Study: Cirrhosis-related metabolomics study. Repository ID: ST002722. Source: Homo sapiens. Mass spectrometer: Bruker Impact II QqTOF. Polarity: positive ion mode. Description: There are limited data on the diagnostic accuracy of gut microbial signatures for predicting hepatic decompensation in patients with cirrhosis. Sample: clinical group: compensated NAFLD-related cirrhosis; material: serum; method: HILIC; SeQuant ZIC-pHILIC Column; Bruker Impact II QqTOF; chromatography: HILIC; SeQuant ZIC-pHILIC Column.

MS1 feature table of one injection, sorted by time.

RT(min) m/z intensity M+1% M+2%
1.22 492.324 4.2e4 28 6
1.22 475.298 1.2e4 39 9
1.29 344.225 6.2e3 22 -
1.29 399.138 3.5e3 - -
1.32 330.210 5.0e3 26 -
1.38 288.232 3.5e3 - -
1.42 271.205 3.8e3 - -
1.42 756.379 2.8e3 50 -
1.72 428.116 2.5e4 20 11
1.72 633.156 1.4e4 37 22
1.72 838.197 1.1e4 48 28
1.72 411.088 5.2e3 - -
1.72 940.721 3.8e3 92 -
1.72 838.700 2.6e3 62 -
1.77 223.075 5.9e4 10 6
1.77 206.048 4.1e4 11 6
1.78 680.480 7.6e4 48 20
1.83 663.454 2.9e4 49 13
1.88 393.286 4.8e4 24 -
1.88 587.423 1.3e4 59 -
1.88 536.390 1.2e4 63 -
1.88 638.456 1.0e4 63 -
1.88 565.411 9.6e3 68 -
1.88 514.376 9.4e3 57 -
1.88 776.517 8.5e3 - -
1.88 485.355 8.2e3 61 -
1.88 543.397 7.3e3 62 -
1.88 456.336 6.8e3 - -
1.88 594.430 6.4e3 62 -
1.88 614.533 6.1e3 - -
1.88 595.494 5.8e3 - -
1.88 492.363 5.8e3 - -
1.88 577.482 4.7e3 - -
1.88 597.508 3.8e3 - -
1.88 623.451 3.4e3 - -
1.88 696.495 3.2e3 - -
1.88 592.494 3.2e3 - -
1.88 721.454 3.2e3 - -
1.88 593.482 2.7e3 - -
1.93 548.379 2.9e4 40 -
